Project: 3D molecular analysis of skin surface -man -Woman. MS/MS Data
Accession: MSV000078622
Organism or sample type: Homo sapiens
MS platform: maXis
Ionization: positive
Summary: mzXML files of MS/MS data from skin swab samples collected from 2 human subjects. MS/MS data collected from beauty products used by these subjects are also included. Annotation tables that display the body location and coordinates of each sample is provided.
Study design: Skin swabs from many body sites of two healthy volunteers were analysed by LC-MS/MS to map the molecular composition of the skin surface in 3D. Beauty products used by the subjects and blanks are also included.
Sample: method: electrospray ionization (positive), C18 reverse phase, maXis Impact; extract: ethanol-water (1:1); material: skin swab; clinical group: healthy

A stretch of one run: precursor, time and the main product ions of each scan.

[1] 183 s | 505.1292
moderate (15-50%):
156.051; 245.132; 251.120; 265.079; 267.151; 275.131; 327.201; 358.180; 400.132; 411.091; 413.128; 413.229; 443.238; 471.153; 491.209; 502.129; 502.161
intense (above 50% of base peak):
505.129

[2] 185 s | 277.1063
moderate (15-50%):
261.115; 262.106; 275.096
intense (above 50% of base peak):
120.083; 145.044; 159.076; 197.111; 202.081; 205.118; 210.807; 216.003; 238.087; 241.141; 244.154; 256.115; 257.097; 258.091; 259.048

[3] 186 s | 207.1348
moderate (15-50%):
160.123
intense (above 50% of base peak):
149.094; 151.074; 151.113; 173.131; 176.087; 189.129; 205.099; 207.135

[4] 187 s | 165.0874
moderate (15-50%):
144.902
intense (above 50% of base peak):
102.944; 105.032; 107.061; 110.981; 147.044; 163.076

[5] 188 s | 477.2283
moderate (15-50%):
92.950; 137.053; 181.047; 191.108; 193.086; 211.069; 223.131; 236.111; 237.084; 250.137; 297.139; 298.162; 338.951; 365.140; 409.161; 456.753; 467.191
intense (above 50% of base peak):
477.229

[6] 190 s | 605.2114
moderate (15-50%):
199.069; 217.847; 265.144; 283.055; 321.195; 344.238; 365.129; 365.139; 369.191; 445.063; 453.110; 473.160; 511.674; 540.223; 587.310; 598.759; 600.699
intense (above 50% of base peak):
603.210

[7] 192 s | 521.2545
faint (below 15%):
183.139; 219.100; 220.103; 237.082; 249.137; 265.139; 281.112; 281.132; 283.145; 298.163; 311.120; 383.134; 383.726; 403.136; 492.887; 512.800
moderate (15-50%):
267.156
intense (above 50% of base peak):
521.254

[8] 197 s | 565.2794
faint (below 15%):
120.066; 231.065; 265.140; 267.171; 269.162; 309.160; 311.148; 321.129; 325.127; 329.112; 397.152; 432.187; 557.297; 562.274
moderate (15-50%):
337.108; 477.225; 563.140
intense (above 50% of base peak):
565.282

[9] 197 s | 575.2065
moderate (15-50%):
125.019; 173.060; 200.992; 205.083; 219.109; 250.118; 261.035; 267.158; 333.132; 335.141; 337.098; 401.156; 417.165; 455.168; 485.123; 512.580; 560.233
intense (above 50% of base peak):
575.215

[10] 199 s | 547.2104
moderate (15-50%):
121.114; 122.872; 186.122; 191.083; 276.874; 279.078; 293.140; 305.139; 307.149; 324.152; 367.019; 376.961; 395.113; 418.217; 441.134; 545.203; 545.256
intense (above 50% of base peak):
547.215

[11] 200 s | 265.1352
moderate (15-50%):
117.069; 126.063; 129.055; 152.917; 165.085; 165.935; 173.062; 185.146; 201.218; 203.071; 203.841; 205.084; 219.145; 227.019; 236.898; 249.132
intense (above 50% of base peak):
249.110; 265.139

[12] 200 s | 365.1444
moderate (15-50%):
133.070; 153.052; 169.000; 204.185; 251.124; 295.129; 296.152; 309.703; 328.156; 333.278; 335.185; 347.169; 362.696
intense (above 50% of base peak):
137.059; 181.085; 288.252; 327.167; 346.139

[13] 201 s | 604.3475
moderate (15-50%):
101.028; 147.077; 153.052; 155.115; 177.113; 231.101; 233.078; 243.120; 262.126; 289.037; 361.053; 365.144; 377.127; 448.117; 523.630
intense (above 50% of base peak):
151.035; 587.324; 589.335

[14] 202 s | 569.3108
faint (below 15%):
189.012
moderate (15-50%):
133.086; 145.056; 159.069; 255.018; 255.094; 257.788; 307.153; 323.128; 365.114; 387.141; 401.129; 459.988; 461.124; 554.276; 567.281; 567.810
intense (above 50% of base peak):
569.314

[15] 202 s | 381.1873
intense (above 50% of base peak):
120.086; 143.109; 209.077; 211.103; 264.070; 265.138; 271.063; 272.149; 277.053; 277.119; 281.150; 292.199; 309.050; 323.185; 342.236; 360.206; 367.213; 371.198

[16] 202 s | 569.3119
faint (below 15%):
181.049; 229.962; 249.122; 257.091; 276.156; 282.132; 285.172; 307.151; 319.656; 338.113; 423.165; 458.269; 527.535; 528.244; 566.067; 567.286; 567.364
intense (above 50% of base peak):
569.315

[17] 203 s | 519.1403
moderate (15-50%):
151.084; 176.037; 182.047; 197.056; 211.103; 234.003; 244.089; 265.142; 282.088; 301.064; 351.234; 357.168; 361.162; 390.178; 399.206; 463.186; 482.225
intense (above 50% of base peak):
519.147

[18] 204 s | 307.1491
moderate (15-50%):
95.046; 97.065; 109.106; 119.087; 120.038; 135.079; 152.988; 153.094; 164.106; 169.080; 170.085; 171.081; 183.791; 262.106; 289.138; 305.137; 305.218
intense (above 50% of base peak):
307.150

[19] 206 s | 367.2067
moderate (15-50%):
84.103; 141.059; 145.017; 152.047; 171.117; 191.108; 211.094; 216.100; 218.126; 235.118; 236.151; 253.102; 269.172; 287.161; 351.174; 365.195
intense (above 50% of base peak):
365.135; 367.211

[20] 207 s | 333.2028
moderate (15-50%):
121.072; 137.099; 151.076; 151.990; 190.123; 202.108; 216.123; 227.097; 246.137; 250.148; 260.106; 311.092; 313.110; 313.144; 324.213; 331.164
intense (above 50% of base peak):
261.830; 333.203

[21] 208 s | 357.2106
faint (below 15%):
191.108; 268.115; 273.069; 291.196; 318.160
moderate (15-50%):
123.042; 163.081; 181.050; 196.110; 198.049; 202.110; 204.769; 338.198; 339.165; 349.181; 355.205
intense (above 50% of base peak):
250.151; 357.212

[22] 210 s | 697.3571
moderate (15-50%):
142.075; 184.078; 199.056; 266.335; 325.204; 333.063; 377.177; 413.201; 432.684; 452.255; 560.214; 565.271; 572.172; 596.327; 598.360; 652.265; 663.890
intense (above 50% of base peak):
697.362

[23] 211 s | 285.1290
faint (below 15%):
103.905; 113.013; 139.108; 146.105; 161.104; 183.042; 205.124; 207.098; 239.096; 244.145; 247.177; 250.156; 265.150; 267.164; 269.269; 279.047
moderate (15-50%):
135.081
intense (above 50% of base peak):
285.129

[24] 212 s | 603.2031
faint (below 15%):
135.074; 182.058; 216.993; 217.116; 221.064; 233.077; 267.152; 280.162; 303.111; 319.100; 336.132; 418.228; 437.103; 517.213; 528.797; 561.382; 570.226
intense (above 50% of base peak):
603.202

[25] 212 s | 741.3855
faint (below 15%):
219.076; 303.121; 367.210; 369.213; 391.397; 399.201; 431.136; 449.229; 580.840; 607.723; 613.704; 640.196; 667.180; 708.397
moderate (15-50%):
200.087; 455.299; 739.195
intense (above 50% of base peak):
741.390

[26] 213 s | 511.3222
moderate (15-50%):
181.046; 184.080; 186.125; 192.091; 203.105; 253.117; 255.126; 309.181; 341.186; 343.107; 364.228; 381.156; 403.171; 433.118; 453.118; 463.725; 487.725
intense (above 50% of base peak):
267.152

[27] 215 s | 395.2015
faint (below 15%):
96.089; 107.082; 109.066; 133.084; 135.065; 171.099; 209.115; 218.088; 231.119; 276.288; 284.144; 293.149; 304.687; 368.125; 391.188; 393.222
moderate (15-50%):
393.187
intense (above 50% of base peak):
395.198

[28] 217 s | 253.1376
moderate (15-50%):
135.091; 139.111; 149.130; 152.998; 157.999; 187.145; 192.072; 193.125; 207.102; 207.125; 209.146; 226.842; 237.219; 249.150; 251.114; 251.134; 251.168
intense (above 50% of base peak):
253.139

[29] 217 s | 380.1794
intense (above 50% of base peak):
97.106; 124.990; 133.104; 145.085; 150.066; 163.106; 172.098; 177.108; 177.132; 211.098; 213.108; 227.052; 228.040; 273.045; 290.100; 351.114; 374.198; 380.182

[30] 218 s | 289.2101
faint (below 15%):
107.047; 108.991; 119.018; 147.040; 171.159; 172.168; 197.019; 201.020; 207.171; 209.944; 244.114; 245.120; 253.191; 255.050; 257.749; 263.074; 273.187
intense (above 50% of base peak):
170.153

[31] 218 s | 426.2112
faint (below 15%):
103.986; 105.040; 147.048; 207.139; 212.069; 245.077; 251.089; 261.038; 285.138; 309.206; 315.054; 353.144; 383.134; 391.225; 408.131; 416.225
moderate (15-50%):
415.239
intense (above 50% of base peak):
426.216

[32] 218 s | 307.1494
faint (below 15%):
159.084; 177.055; 177.121; 181.061; 193.119; 209.086; 211.097; 224.105; 225.155; 240.270; 248.839; 251.077; 254.875; 259.115; 264.915; 282.299
moderate (15-50%):
305.133
intense (above 50% of base peak):
307.152

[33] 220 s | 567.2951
faint (below 15%):
181.053; 204.845; 207.096; 281.136; 323.178; 324.080; 458.188; 489.165; 496.930; 499.231; 536.515; 541.242; 542.281; 556.663; 556.806; 564.810; 565.149
intense (above 50% of base peak):
567.298

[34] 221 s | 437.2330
moderate (15-50%):
121.065; 189.058; 189.129; 247.130; 297.153; 311.815; 340.171; 343.213; 351.155; 360.141; 361.226; 384.193; 393.203; 426.729; 435.189; 435.240
intense (above 50% of base peak):
387.141; 437.230

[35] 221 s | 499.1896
faint (below 15%):
209.083; 261.163
moderate (15-50%):
107.047; 151.037; 153.057; 170.054; 179.100; 185.079; 220.038; 241.076; 265.173; 295.080; 319.076; 392.138; 474.264; 496.179; 496.286
intense (above 50% of base peak):
499.189

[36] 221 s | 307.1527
faint (below 15%):
78.945; 109.025; 132.098; 135.941; 149.133; 163.079; 167.111; 198.029; 198.918; 271.167; 273.147
moderate (15-50%):
107.086; 223.134; 224.024; 291.097; 297.015; 305.155
intense (above 50% of base peak):
307.148

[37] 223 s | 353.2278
faint (below 15%):
167.064; 169.080; 181.082; 237.112; 257.155; 290.707; 293.132; 312.666; 333.160; 351.122
moderate (15-50%):
123.117; 124.983; 136.045; 252.244; 274.089; 351.224
intense (above 50% of base peak):
351.180; 353.232

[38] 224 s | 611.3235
faint (below 15%):
285.175; 301.277; 325.166; 327.212; 331.173; 353.233; 382.213; 403.148; 429.295; 449.120; 524.645; 548.065; 600.327; 601.326; 608.240; 608.851
moderate (15-50%):
609.335
intense (above 50% of base peak):
611.326

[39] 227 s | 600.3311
moderate (15-50%):
145.029; 233.065; 287.158; 303.108; 360.152; 393.116; 443.217; 450.217; 453.102; 486.202; 524.276; 582.304; 597.345; 597.799; 598.184
intense (above 50% of base peak):
597.838; 597.846; 600.335

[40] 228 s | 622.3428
moderate (15-50%):
217.125; 233.070; 245.101; 303.083; 305.128; 323.130; 383.133; 389.195; 414.119; 437.242; 476.316; 576.975; 578.307; 578.344; 591.301; 619.878; 620.343
intense (above 50% of base peak):
622.345

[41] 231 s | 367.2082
faint (below 15%):
137.025; 147.983; 164.083; 195.099; 220.892; 293.131; 309.168; 310.169; 337.114; 359.111
moderate (15-50%):
123.082; 251.124; 285.134; 301.066; 349.201; 365.188
intense (above 50% of base peak):
365.133; 367.210

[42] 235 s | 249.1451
faint (below 15%):
87.933
moderate (15-50%):
90.113; 123.011; 192.075; 198.077; 215.138; 221.156; 229.141; 230.212; 231.092; 231.113; 231.149; 231.246; 232.140; 233.145; 246.733
intense (above 50% of base peak):
247.131; 249.147

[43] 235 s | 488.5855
moderate (15-50%):
94.043; 198.049; 231.046; 239.096; 247.128; 265.139; 304.145; 389.192; 403.092; 424.222; 432.137; 474.915; 481.265; 481.937; 485.566; 486.582; 486.918
intense (above 50% of base peak):
488.590

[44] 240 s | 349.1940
moderate (15-50%):
151.101; 167.064; 199.103; 208.083; 209.074; 220.142; 233.139; 237.094; 237.149; 256.817; 266.163; 311.127; 322.999; 324.205; 331.206; 347.139
intense (above 50% of base peak):
347.178; 349.197

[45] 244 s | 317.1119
moderate (15-50%):
105.031; 119.864; 130.090; 136.178; 149.059; 171.097; 203.091; 204.074; 211.073; 271.115; 279.220; 282.128; 283.172; 294.087; 299.184; 306.106; 315.219
intense (above 50% of base peak):
317.115

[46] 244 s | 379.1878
moderate (15-50%):
133.104; 146.103; 155.048; 176.092; 178.087; 193.119; 207.096; 223.134; 231.122; 250.156; 274.129; 289.185; 294.176; 313.173; 335.899; 342.254; 367.098
intense (above 50% of base peak):
377.191

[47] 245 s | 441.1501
moderate (15-50%):
127.032; 143.040; 163.040; 169.891; 191.089; 192.080; 207.056; 250.099; 251.101; 253.849; 283.168; 284.157; 328.159; 407.162; 422.215; 439.259; 439.303
intense (above 50% of base peak):
441.154

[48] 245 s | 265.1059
moderate (15-50%):
91.056; 115.051; 119.089; 134.945; 147.040; 172.064; 173.059; 177.015; 179.065; 197.964; 203.080; 205.083; 217.090; 229.069; 235.094; 249.171; 263.081
intense (above 50% of base peak):
263.120

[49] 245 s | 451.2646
moderate (15-50%):
139.111; 172.079; 183.096; 232.127; 233.047; 251.142; 270.994; 277.112; 302.045; 325.324; 327.658; 359.178; 422.657; 427.235; 435.280
intense (above 50% of base peak):
449.215; 449.257; 451.270

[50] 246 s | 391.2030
moderate (15-50%):
95.050; 111.048; 132.084; 149.025; 172.056; 173.077; 174.083; 192.067; 210.060; 251.130; 256.084; 260.093; 300.145; 314.132; 331.155; 373.237; 389.184
intense (above 50% of base peak):
391.207

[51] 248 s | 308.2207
moderate (15-50%):
123.064; 123.084; 126.967; 136.071; 139.104; 154.907; 155.108; 162.086; 163.152; 164.073; 199.941; 234.073; 237.033; 251.164; 263.213; 285.182; 290.229
intense (above 50% of base peak):
308.222

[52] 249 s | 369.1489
faint (below 15%):
95.081; 124.086; 171.120; 181.055; 181.117; 217.075; 250.156; 251.124; 269.012; 283.152; 293.279; 308.290; 309.108; 333.200; 341.154; 348.108; 367.208
intense (above 50% of base peak):
369.153

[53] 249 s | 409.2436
faint (below 15%):
163.068; 209.115; 240.091; 311.190; 332.163; 349.200; 366.858; 389.118
moderate (15-50%):
121.065; 165.092; 243.151; 251.131; 280.109; 283.775; 311.148; 390.241; 407.110
intense (above 50% of base peak):
407.204

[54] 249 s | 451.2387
moderate (15-50%):
132.016; 193.125; 195.024; 206.126; 223.072; 235.094; 243.117; 245.138; 253.089; 257.149; 265.115; 276.867; 279.164; 320.190; 433.230
intense (above 50% of base peak):
391.193; 433.261; 449.251

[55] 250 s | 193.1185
faint (below 15%):
133.065
moderate (15-50%):
129.055; 133.102; 135.049; 135.065; 146.108; 149.968; 151.108; 161.101; 163.984; 177.124; 191.103
intense (above 50% of base peak):
193.119

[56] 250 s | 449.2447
moderate (15-50%):
123.044; 149.048; 150.031; 233.070; 259.125; 261.173; 268.073; 319.834; 333.249; 371.209; 410.350; 413.228; 423.755; 431.230; 433.264; 435.358; 447.238
intense (above 50% of base peak):
449.242

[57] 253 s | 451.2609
moderate (15-50%):
125.057; 127.079; 137.090; 159.112; 193.113; 250.997; 268.115; 277.132; 306.053; 324.115; 351.215; 352.029; 365.194; 398.251; 431.231; 435.279
intense (above 50% of base peak):
449.247; 451.264

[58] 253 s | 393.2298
moderate (15-50%):
125.090; 157.007; 223.084; 234.151; 236.126; 249.156; 252.741; 287.141; 295.115; 295.720; 335.173; 357.238; 373.200; 374.196; 376.199; 391.170
intense (above 50% of base peak):
391.164; 391.207

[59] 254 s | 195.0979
faint (below 15%):
101.024; 105.073; 107.084; 111.918; 119.070; 135.055; 143.023; 146.093; 150.104; 153.128; 155.006; 161.066; 171.034; 177.049; 193.086; 193.116
moderate (15-50%):
143.047
intense (above 50% of base peak):
195.098

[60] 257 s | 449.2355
intense (above 50% of base peak):
127.077; 149.125; 153.096; 157.086; 164.083; 187.090; 239.053; 246.146; 264.140; 267.109; 317.205; 335.178; 339.281; 431.289; 432.279; 434.984; 446.233; 447.234
